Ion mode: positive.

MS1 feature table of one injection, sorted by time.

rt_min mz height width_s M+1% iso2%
1.33 451.007 8.6e0 3 - -
1.34 141.022 1.7e1 4 - -
1.34 125.031 1.4e1 5 - -
1.34 186.015 1.3e1 4 - -
1.34 261.052 1.7e1 5 - -
1.34 222.055 1.1e1 6 - -
1.35 167.002 1.6e1 5 - -
1.35 603.021 9.5e0 5 - -
1.35 187.010 8.2e0 3 - -
1.36 322.068 2.8e1 4 - -
1.37 113.026 1.5e1 5 - -
1.38 277.023 2.7e1 5 - -
1.38 275.991 8.1e0 5 - -
1.39 128.956 2.4e1 16 - -
1.39 130.969 2.1e1 10 - -
1.39 186.007 6.8e0 3 - -
1.40 141.963 4.8e1 20 - -
1.40 154.980 6.6e0 6 - -
1.40 158.965 3.6e1 8 - -
1.41 104.057 2.7e1 5 - -
1.43 268.957 1.1e1 4 - -
1.47 463.954 2.7e1 4 - -
1.47 123.011 1.8e1 4 - -
1.47 443.928 1.5e1 3 - -
1.47 123.057 1.2e1 3 - -
1.47 186.954 9.8e0 7 - -
1.48 420.996 2.3e1 4 - -
1.48 115.041 1.8e1 5 - -
1.48 237.971 8.2e0 3 - -
1.49 125.027 5.8e1 4 - -
1.49 141.020 5.5e1 3 - -
1.49 143.040 5.1e1 4 - -
1.50 111.012 5.7e1 4 - -
1.50 157.016 4.6e1 6 - -
1.50 335.943 3.1e1 5 - -
1.50 435.958 1.9e1 4 - -
1.50 115.050 8.1e0 8 - -
1.51 215.011 2.8e1 4 - -
1.51 451.965 1.5e1 5 - -
1.51 407.971 9.1e0 7 - -
1.51 409.998 1.5e1 3 - -
1.51 643.111 1.4e1 4 - -
1.52 229.150 5.0e1 4 - -
1.53 289.971 1.2e1 5 - -
1.56 113.967 3.4e1 7 - -
1.57 158.007 1.6e1 8 - -
1.57 102.014 7.8e0 4 - -
1.57 142.967 7.1e0 3 - -
1.58 256.123 2.7e1 10 - -
1.58 117.944 1.2e1 5 - -
1.58 287.979 1.1e1 3 - -
1.58 153.045 9.1e0 4 - -
1.59 128.956 2.8e1 10 - -
1.59 170.082 1.4e1 7 - -
1.60 201.960 1.1e1 4 - -
1.62 211.959 3.6e1 4 - -
1.63 112.961 7.1e0 5 - -
1.64 193.933 1.1e1 5 - -
1.65 215.943 1.1e1 5 - -
1.65 348.066 9.1e0 3 - -
1.65 184.067 8.1e0 4 - -
1.65 120.071 7.1e0 6 - -
1.66 113.970 3.1e1 23 - -
1.66 643.112 1.5e1 4 - -
1.66 143.958 1.4e1 4 - -
1.67 114.973 1.1e1 10 - -
1.67 158.967 4.1e1 10 - -
1.67 275.978 1.3e1 5 - -
1.72 128.954 2.2e1 8 - -
1.72 301.968 7.1e0 5 - -
1.73 143.967 1.6e1 5 - -
1.73 158.007 1.3e1 3 - -
1.75 128.957 3.4e1 10 - -
1.75 323.070 1.6e1 5 - -
1.75 115.047 6.2e0 4 - -
1.77 172.064 1.3e1 6 - -
1.78 117.941 1.8e1 4 - -
1.78 288.979 8.1e0 8 - -
1.79 113.968 2.6e1 6 - -
1.79 143.961 1.5e1 2 - -
1.80 145.934 1.5e1 7 - -
1.81 514.101 4.0e1 6 - -
1.81 645.117 1.4e1 8 - -
1.81 148.063 1.4e1 4 - -
1.81 278.555 1.3e1 4 - -
1.81 313.561 1.1e1 8 - -
1.81 568.108 1.0e1 4 - -
1.82 349.034 1.1e1 3 - -
1.82 515.111 1.0e1 4 - -
1.83 290.564 1.2e1 4 - -
1.83 337.072 1.0e1 4 - -
1.83 102.018 1.0e1 7 - -
1.84 145.006 1.2e1 3 - -
1.86 186.965 1.5e1 7 - -
1.86 115.042 7.1e0 7 - -
1.87 205.032 2.7e1 4 - -
1.87 231.973 7.1e0 3 - -
1.88 119.053 3.9e1 3 - -
1.88 615.123 3.3e1 3 - -
1.88 104.118 8.4e0 5 - -
1.89 147.046 5.8e1 4 - -
1.89 355.058 4.4e1 4 - -
1.89 538.095 2.5e1 3 - -
1.89 298.551 1.9e1 3 - -
1.89 409.061 2.2e1 2 - -
1.89 666.006 1.5e1 4 - -
1.90 152.060 4.7e1 4 - -
1.90 241.149 4.4e1 5 - -
1.90 213.976 4.2e1 4 - -
1.90 189.000 1.9e1 3 - -
1.90 298.560 1.7e1 4 - -
1.91 159.030 2.1e1 3 - -
1.91 221.093 1.4e1 5 - -
1.92 157.050 1.0e1 4 - -
1.93 130.058 1.4e1 3 - -
1.94 142.052 1.6e1 3 - -
1.94 145.020 1.1e1 3 - -
1.94 130.011 1.0e1 4 - -
1.94 117.939 9.1e0 5 - -
1.95 112.966 9.1e0 5 - -
1.96 143.959 1.3e1 6 - -
1.97 130.972 4.1e1 3 - -
1.98 159.968 6.6e0 5 - -
1.99 121.073 2.1e1 3 - -
2.00 102.022 1.3e1 7 - -
2.01 241.152 2.7e1 10 - -
2.01 322.077 1.3e1 4 - -
2.01 182.085 7.1e0 4 - -
2.03 130.968 3.0e1 3 - -
2.03 116.076 2.2e1 5 - -
2.03 111.027 7.1e0 8 - -
2.05 322.063 8.1e0 5 - -
2.07 112.958 9.4e0 4 - -
2.10 100.513 6.4e0 8 - -
2.11 130.012 1.4e1 4 - -
2.11 117.939 9.5e0 5 - -
2.12 246.140 1.9e1 3 - -
2.13 111.024 1.4e1 2 - -
2.13 322.076 8.1e0 3 - -
2.14 110.023 7.1e0 5 - -
2.15 128.957 3.9e1 15 - -
2.15 117.948 1.2e1 4 - -
2.17 186.956 2.4e1 6 - -
2.18 156.964 7.1e0 4 - -
2.21 241.148 1.4e1 3 - -
2.22 348.056 8.1e0 2 - -
2.22 179.061 7.1e0 2 - -
2.26 130.972 4.2e1 14 - -
2.26 114.979 1.4e1 9 - -
2.27 160.075 5.5e1 3 - -
2.27 151.095 1.2e1 3 - -
2.28 111.984 1.1e1 9 - -
2.29 128.958 3.3e1 6 - -
2.29 130.016 1.1e1 3 - -
2.30 140.048 1.3e1 2 - -
2.32 128.954 4.0e1 18 - -
2.32 102.016 1.6e1 7 - -
2.33 111.024 1.7e1 4 - -
2.33 189.119 1.3e1 4 - -
2.33 159.963 1.0e1 3 - -
2.34 126.957 7.1e0 3 - -
2.36 120.083 9.3e0 5 - -
2.37 139.033 8.2e0 6 - -
2.38 158.004 2.9e1 22 - -
2.38 100.513 9.1e0 7 - -
2.38 114.971 1.2e1 5 - -
2.38 149.029 7.1e0 6 - -
2.39 166.089 9.9e0 4 - -
2.39 154.984 8.1e0 6 - -
2.39 112.018 7.5e0 7 - -
2.41 143.968 1.1e1 5 - -
2.42 111.024 1.8e1 4 - -
2.43 263.084 7.9e0 2 - -
2.44 110.025 6.8e0 5 - -
2.45 145.934 1.0e1 5 - -
2.47 138.060 1.1e1 3 - -
2.47 159.965 8.4e0 4 - -
2.47 100.514 7.1e0 6 - -
2.48 115.969 9.1e0 7 - -
2.49 111.027 1.6e1 3 - -
2.49 102.017 2.3e1 3 - -
2.49 114.974 1.2e1 4 - -
2.51 574.034 8.1e0 3 - -
2.51 154.966 7.7e0 4 - -
2.54 158.004 2.5e1 3 - -
2.55 143.961 8.1e0 4 - -
2.55 149.060 2.4e1 4 - -
2.57 434.140 4.2e1 5 - -
2.57 338.089 2.0e1 5 - -
2.57 145.931 1.0e1 5 - -
2.57 215.138 6.3e0 5 - -
2.58 113.969 5.6e1 39 - -
2.58 115.973 9.1e0 4 - -
2.58 116.979 6.1e0 4 - -
2.59 158.008 3.0e1 2 - -
2.60 344.075 2.4e1 2 - -
2.61 435.143 1.1e1 4 - -
2.64 110.022 7.1e0 7 - -
2.65 141.962 4.8e1 14 - -
2.65 112.963 1.1e1 10 - -
